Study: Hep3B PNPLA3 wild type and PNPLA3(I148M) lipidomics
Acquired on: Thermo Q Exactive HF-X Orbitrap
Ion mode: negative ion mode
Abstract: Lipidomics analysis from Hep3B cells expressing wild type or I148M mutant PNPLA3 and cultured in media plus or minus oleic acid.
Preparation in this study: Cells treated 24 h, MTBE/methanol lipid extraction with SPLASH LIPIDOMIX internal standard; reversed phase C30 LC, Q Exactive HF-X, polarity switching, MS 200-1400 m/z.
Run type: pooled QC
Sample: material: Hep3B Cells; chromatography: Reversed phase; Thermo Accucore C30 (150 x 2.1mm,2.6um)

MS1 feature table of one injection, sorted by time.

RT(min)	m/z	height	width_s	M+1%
13.84	894.6235	4.8e4	34	60
13.86	1014.7101	2.6e5	7	63
13.86	848.5423	1.9e5	6	58
13.86	594.5471	1.0e5	8	61
13.86	962.6778	7.8e4	8	72
13.86	1480.8891	6.7e4	7	78
13.86	662.5344	6.2e4	5	-
13.86	223.0280	5.0e4	12	-
13.88	840.5748	3.0e5	13	47
13.88	1438.8770	1.5e5	6	79
13.88	1248.3090	1.2e5	8	109
13.88	1247.3089	9.6e4	9	-
13.88	916.5308	5.3e4	7	-
13.88	239.0593	4.2e4	10	-
13.89	777.5642	2.6e5	6	-
13.89	866.5891	1.9e5	19	51
13.89	864.6133	1.3e5	26	-
13.89	207.0882	6.4e4	47	-
13.89	214.4031	6.1e4	13	-
13.89	1218.7334	5.9e4	8	67
13.89	1315.2958	5.6e4	8	130
13.89	242.9944	3.9e4	35	-
13.90	600.5129	3.0e5	7	43
13.90	564.5358	2.8e5	7	45
13.90	627.5318	2.3e5	7	43
13.90	868.6063	1.5e5	16	53
13.90	241.9959	8.9e4	30	-
13.90	636.5579	8.6e4	7	37
13.90	378.9183	7.4e4	34	-
13.90	704.5461	6.7e4	10	48
13.90	724.5196	5.9e4	7	56
13.90	888.6773	4.7e4	6	58
13.90	850.5583	4.7e4	34	-
13.90	202.9284	4.1e4	55	-
13.92	226.9655	1.1e5	72	-
13.92	839.6014	9.3e4	19	-
13.92	842.5854	5.0e4	16	-
13.95	310.9310	1.1e5	40	-
13.95	1277.8096	1.0e5	6	75
13.95	707.5284	4.0e4	5	-
13.97	764.5811	3.2e5	25	50
13.97	329.0325	1.8e5	37	-
13.98	1050.6771	2.0e5	8	66
13.98	299.9189	1.4e5	41	-
13.98	775.5168	4.4e4	9	-
14.00	232.9863	1.1e5	28	-
14.00	300.0964	1.1e5	32	-
14.00	316.9477	1.0e5	30	-
14.00	452.9227	3.9e4	22	-
14.01	384.9352	1.7e5	20	-
14.01	212.9104	8.5e4	28	-
14.01	865.6183	7.3e4	26	-
14.01	1341.8250	5.3e4	8	51
14.01	294.9521	4.4e4	22	-
14.01	1303.7863	4.3e4	6	74
14.01	275.0763	4.0e4	28	-
14.03	228.9054	1.2e5	17	-
14.03	868.6529	1.1e5	7	55
14.03	264.9343	7.9e4	54	-
14.03	858.5788	4.4e4	14	-
14.03	929.6138	4.3e4	6	-
14.03	692.5454	4.1e4	6	-
14.03	314.1122	4.1e4	16	-
14.04	219.8782	6.5e4	17	-
14.04	216.8792	5.2e4	27	-
14.04	224.8799	4.5e4	20	-
14.06	862.6082	2.1e5	7	47
14.06	271.0159	1.6e5	24	-
14.06	304.9139	7.6e4	66	-
14.06	1044.8565	4.3e4	14	-
14.07	988.6940	1.5e5	7	71
14.07	673.4816	1.2e5	46	-
14.07	904.6193	8.3e4	7	66
14.07	766.5852	5.0e4	20	-
14.07	359.0709	4.2e4	21	-
14.07	430.0689	4.2e4	19	-
14.09	236.9298	7.3e4	29	-
14.10	685.5893	1.5e5	15	54
14.10	930.5459	1.5e5	7	39
14.10	859.5837	1.3e5	18	56
14.10	998.5333	8.0e4	7	47
14.10	407.1687	6.5e4	32	-
14.10	719.5853	5.4e4	31	-
14.10	204.9399	4.3e4	41	-
14.10	1126.7476	3.9e4	6	58
14.12	662.5734	2.2e5	7	47
14.12	730.5646	2.0e5	6	34
14.12	753.5771	1.5e5	13	49
14.12	735.5824	1.4e5	46	-
14.12	924.5287	9.4e4	5	43
14.12	778.6365	8.9e4	22	-
14.12	1159.7185	6.6e4	10	76
14.12	992.5168	4.3e4	8	-
14.14	917.6127	1.0e5	11	47
14.14	870.6218	1.0e5	32	-
14.14	912.5750	7.5e4	5	45
14.14	752.5613	6.7e4	7	-
14.14	657.4746	6.1e4	29	-
14.14	496.4817	5.6e4	30	-
14.14	1045.8606	4.2e4	8	-
14.14	665.6204	3.9e4	10	-
14.15	762.6009	1.8e5	31	46
14.15	737.5807	6.5e4	17	-
14.15	1040.5044	6.4e4	6	55
14.15	220.8771	5.9e4	28	-
14.15	852.5192	4.6e4	6	-
14.16	904.5303	2.6e5	6	48
14.16	815.6019	2.0e5	16	65
14.16	1095.8526	1.7e5	20	-
14.16	972.5182	1.1e5	7	53
14.16	932.6384	8.5e4	14	-
14.16	811.5809	8.3e4	19	-
14.16	715.6130	8.0e4	8	-
14.16	742.6316	7.5e4	30	46
14.16	882.5433	6.7e4	8	66
14.16	736.5850	6.2e4	70	-
14.16	1034.4885	5.8e4	5	75
14.16	772.5700	5.3e4	5	-
14.16	1075.8844	4.9e4	13	-
14.16	250.9644	4.7e4	56	-
14.16	853.5275	4.1e4	7	-
14.16	774.8019	3.9e4	5	-
14.18	898.5150	1.4e5	8	58
14.18	966.4997	7.6e4	7	52
14.18	1465.8363	5.1e4	5	93
14.18	768.9343	4.7e4	4	-
14.18	629.4432	4.5e4	32	-
14.19	1164.7624	2.8e5	7	73
14.19	865.5791	1.2e5	7	-
14.19	1351.8457	7.7e4	6	87
14.19	288.9364	5.0e4	46	-
14.21	1024.6610	1.7e5	6	53
14.21	626.5280	7.7e4	5	-
14.21	699.4969	5.8e4	35	-
14.21	750.5341	5.2e4	10	-
14.23	776.5451	2.0e5	23	-
14.23	1196.7874	1.5e5	7	79
14.23	1464.8935	5.4e4	6	-
14.23	933.6428	5.1e4	12	-
14.23	770.6299	4.8e4	7	-
14.23	894.6271	4.2e4	7	-
14.24	846.5984	2.4e5	14	48
14.24	840.6131	2.3e5	15	52
14.24	897.6315	2.2e5	11	56
14.24	590.5512	9.8e4	6	42
14.24	965.6214	8.0e4	5	-
14.24	653.5482	6.3e4	8	-
14.26	826.6406	2.1e5	8	54
14.26	991.6586	8.3e4	5	-
14.26	970.5879	6.1e4	8	-
14.27	844.6076	3.1e5	11	-
14.27	1098.5394	6.8e4	8	-
14.27	935.6576	5.9e4	13	-
14.27	239.0922	4.9e4	51	-
14.29	871.6163	3.2e5	11	42
14.29	1036.5692	1.1e5	8	-
14.29	984.5577	5.6e4	5	-
14.29	1367.8408	5.5e4	6	123
14.29	1031.5557	5.4e4	6	-
14.29	1166.5268	4.5e4	4	-
14.29	1104.5553	4.2e4	7	-
14.32	743.6042	2.0e5	18	-
14.32	965.6429	1.9e5	6	63
14.32	832.5331	1.1e5	6	75
14.32	889.5783	9.7e4	9	-
14.32	203.0596	8.8e4	78	-
14.32	907.6262	6.3e4	4	-
14.32	947.5894	6.0e4	8	-
14.33	908.6387	3.3e5	28	73
14.33	786.5274	1.2e5	12	-
14.33	866.6291	1.0e5	11	58
14.33	890.5693	7.4e4	6	-
14.33	647.4657	5.5e4	45	-
14.33	964.5693	5.2e4	7	-
14.35	907.5484	1.4e5	8	-
14.35	942.5699	1.1e5	10	-
14.35	934.6537	9.2e4	15	-
14.35	1062.5855	6.4e4	5	-
14.35	221.1543	5.2e4	19	-
14.35	834.0495	5.1e4	5	-
14.35	242.1759	4.2e4	54	-
14.36	900.5300	1.7e5	7	-
14.36	994.5967	1.6e5	11	56
14.36	482.4662	7.3e4	4	-
14.36	850.5997	6.6e4	7	-
14.37	1621.2171	1.9e5	19	-
14.37	988.5797	1.5e5	9	-
14.37	688.5885	1.3e5	4	-
14.37	1594.1952	8.9e4	12	143
14.37	991.6347	8.9e4	6	-
14.37	770.1727	8.4e4	8	-
14.39	906.5460	2.5e5	8	-
14.39	924.6499	2.2e5	14	-
14.39	214.4062	1.9e5	12	-
14.39	1646.2322	1.5e5	13	-
14.39	1584.1931	1.4e5	7	114
14.39	770.9629	7.8e4	9	-
14.39	233.9301	7.7e4	7	-
14.39	936.5513	7.7e4	5	-
14.40	795.6370	2.9e5	17	52
14.40	819.5936	1.4e5	22	-
14.40	884.5571	9.4e4	6	-
14.40	1626.1635	8.5e4	7	117
14.40	968.5232	8.0e4	10	-
14.42	839.6541	1.2e5	16	-
14.42	468.4502	8.0e4	25	-
14.43	1647.2340	1.6e5	15	-
14.43	1622.2206	1.2e5	18	-
14.43	1138.7464	1.1e5	8	-
14.43	1643.2674	1.1e5	13	70
14.45	1516.1316	2.6e5	7	67
14.45	832.6811	1.4e5	20	-
14.45	825.6503	1.1e5	22	-
14.45	302.8279	9.6e4	16	-
14.45	208.1570	7.7e4	19	-
14.45	802.5143	7.1e4	4	-
14.46	726.6453	3.0e5	36	36
14.46	799.6074	2.4e5	30	-
14.46	744.9198	2.2e5	7	-
14.46	828.5165	2.1e5	9	46
14.46	1620.2139	2.0e5	22	-
14.46	1506.1457	1.6e5	8	73
14.46	948.5169	1.3e5	11	-
14.46	746.5213	1.2e5	7	-
14.46	833.7030	1.1e5	24	-
14.46	824.5809	9.7e4	13	-
14.46	790.5587	9.6e4	26	-
14.46	807.5585	6.8e4	4	-
14.48	858.5456	2.4e5	8	-
14.48	962.5655	2.3e5	29	73
14.48	750.5082	1.9e5	6	-
14.48	1512.0990	1.6e5	4	80
14.48	1555.2145	1.5e5	8	122
14.48	942.4996	1.5e5	11	-
14.48	214.1345	1.4e5	222	-
14.48	1600.1491	1.2e5	9	-
14.48	344.9789	1.1e5	42	-
14.48	910.6430	9.9e4	25	-
14.48	1648.2377	9.5e4	10	-
14.48	1139.7507	8.0e4	9	-
14.48	674.4846	6.5e4	12	-
14.49	776.5590	3.4e5	8	44
14.49	738.6720	2.2e5	7	-
14.49	214.4026	2.1e5	19	-
14.49	823.5909	1.8e5	9	-
14.49	481.3321	1.6e5	20	32
14.49	916.5687	1.4e5	14	-
14.49	751.5266	1.2e5	9	-
14.49	796.5670	1.1e5	9	-
14.49	832.1590	9.7e4	16	-
14.49	208.1520	9.2e4	18	-
14.51	917.6144	3.0e5	7	45
14.51	832.7008	1.9e5	27	-
14.51	833.0616	9.6e4	5	-
14.51	236.1050	8.0e4	19	-
14.52	694.5996	1.4e5	7	-
14.52	1449.8431	9.2e4	6	85
14.52	791.6029	6.7e4	16	-
14.52	1336.8552	6.5e4	11	-
14.52	1031.5556	6.1e4	12	-
14.52	297.1621	5.9e4	8	-
14.54	888.5739	2.2e5	8	78
14.54	1095.8528	1.7e5	23	-
14.54	891.5963	1.3e5	10	-
14.54	832.1769	9.1e4	5	-
14.54	903.6038	8.6e4	12	-
14.54	767.5432	6.0e4	20	-
14.55	1148.7673	1.2e5	6	-
14.55	870.6214	9.0e4	11	-
14.55	829.5968	8.4e4	3	-
14.55	947.5913	7.7e4	10	-
14.55	715.6123	7.7e4	21	-
14.55	840.5705	5.6e4	10	-
14.55	803.5957	4.4e4	6	-
14.57	849.5979	1.5e5	26	-
14.57	995.6006	6.9e4	12	-
14.57	1037.5739	5.8e4	22	-
14.57	898.5821	5.3e4	23	-
14.57	1648.2364	5.1e4	9	-
14.58	794.6322	3.2e5	36	-
14.58	890.5937	2.2e5	12	-
14.58	969.5859	1.8e5	37	-
14.58	1030.5526	1.2e5	30	-
14.58	1262.7594	9.1e4	5	94
14.58	1062.5837	5.0e4	12	-
14.58	942.5693	4.9e4	19	-
14.59	756.5759	8.5e4	5	58
14.59	1644.2697	6.3e4	13	-
14.59	828.5789	6.1e4	33	-
14.59	714.5434	4.4e4	6	-
14.59	743.5430	4.1e4	18	-
14.61	678.5485	3.2e5	20	-
14.61	688.5891	1.5e5	8	66
14.61	946.5868	8.9e4	31	-
14.61	810.5291	6.8e4	36	-
14.61	1098.5401	6.2e4	20	-
14.61	833.0280	5.7e4	11	-
14.61	1038.5789	5.1e4	7	-
14.61	792.5746	4.2e4	20	-
14.61	948.5916	4.2e4	8	-
14.61	500.4387	3.9e4	14	-
14.63	968.5822	3.4e5	34	-
14.63	1036.5694	1.4e5	18	-
14.63	779.5637	7.4e4	25	-
14.63	699.4966	6.9e4	10	-
14.63	832.4886	6.0e4	5	-
14.63	716.5224	4.0e4	13	-
14.64	764.5593	1.2e5	8	60
14.64	892.6046	9.2e4	14	-
14.64	778.6366	8.8e4	33	-
14.64	970.5879	6.6e4	15	-
14.64	455.4105	5.5e4	14	-
14.64	984.5570	4.9e4	13	-
14.64	1056.5680	4.7e4	13	-
14.66	1104.5559	6.3e4	18	-
14.66	1617.2508	4.4e4	13	-
14.67	769.6213	1.5e5	14	-
14.67	708.6147	7.4e4	6	46
14.67	832.1735	6.1e4	10	-
14.67	853.6601	5.9e4	6	-
14.67	959.6027	4.8e4	13	-
14.67	1014.5769	4.7e4	14	-
14.68	862.5586	2.9e5	8	51
14.68	649.5138	1.2e5	33	-
14.68	894.6288	1.0e5	8	47
14.68	742.5396	8.7e4	36	-
14.68	679.5515	7.6e4	15	-
14.68	930.5456	7.3e4	6	-
14.68	924.5284	4.8e4	7	-
14.68	776.6025	4.3e4	4	-
14.70	1164.7621	1.4e5	8	66
14.70	581.1377	4.3e4	13	-
14.71	803.5642	6.5e4	16	-
14.71	207.0882	6.0e4	23	-
14.71	650.5723	5.6e4	7	-
14.71	718.5621	5.3e4	5	-
14.73	1321.3269	1.0e5	7	119
14.73	736.5747	9.7e4	5	-
14.73	811.5818	9.5e4	33	-
14.73	965.6202	8.2e4	16	57
14.73	1309.8342	7.9e4	5	58
14.73	668.5837	6.3e4	7	-
14.73	893.6110	6.2e4	12	-
14.73	848.5968	5.9e4	10	-
14.73	223.0280	5.5e4	10	-
14.73	1397.8507	5.4e4	6	80
14.73	1508.9188	4.7e4	5	-
14.73	932.5592	4.0e4	12	-
14.74	897.6318	2.9e5	16	54
14.74	885.6426	1.6e5	27	-
14.74	1423.8285	1.2e5	6	80
14.74	770.6286	7.6e4	13	-
14.74	629.4431	4.4e4	29	-
14.74	239.0593	4.0e4	6	-
14.76	1390.3155	1.0e5	7	111
14.76	1389.3148	7.1e4	8	-
14.76	1135.7201	4.5e4	14	-
14.77	1032.7209	2.6e5	10	72
14.77	1168.7568	1.1e5	7	-
14.79	884.6385	3.1e5	27	-
14.79	882.6233	2.6e5	18	46
14.79	624.5574	2.2e5	10	31
14.79	1249.8156	1.2e5	7	93
14.79	612.5574	8.5e4	8	48
14.79	680.5456	6.9e4	6	-
14.80	692.5449	1.8e5	11	47
14.80	732.5551	1.5e5	7	39
14.80	1305.8402	7.2e4	6	59
14.82	748.5703	4.5e4	5	-
14.82	986.7166	4.3e4	10	-
14.82	834.5286	4.1e4	44	-
14.83	876.6243	7.4e4	8	69
14.85	886.6450	5.5e4	28	-
14.88	803.5893	1.3e5	6	-
14.90	1219.8041	9.5e4	6	77
14.90	1002.7104	6.3e4	7	49
14.90	1173.7999	5.5e4	5	57
14.90	218.8775	4.4e4	28	-
14.91	222.8778	1.1e5	23	-
14.91	407.1686	7.0e4	25	-
14.91	224.8799	5.0e4	18	-
14.91	333.0952	4.0e4	16	-
14.92	676.5887	2.3e5	6	45
14.92	1132.7704	2.3e5	7	75
14.92	777.6345	1.6e5	34	-
14.92	1314.7524	1.3e5	6	80
14.92	1096.8567	1.3e5	13	50
14.92	1308.7354	6.1e4	5	46
14.92	202.9391	3.9e4	22	-
14.94	866.5905	1.6e5	12	48
14.94	1169.7537	8.0e4	7	80
14.94	220.8771	7.8e4	22	-
14.94	1382.7391	4.2e4	7	85
14.96	820.6098	1.2e5	13	-
14.96	221.8784	4.3e4	23	-
14.97	300.0964	1.0e5	32	-
14.97	1038.6781	5.5e4	7	49
14.97	1134.7811	5.1e4	10	-
14.99	805.6437	2.3e5	16	-
14.99	875.6862	1.2e5	15	53
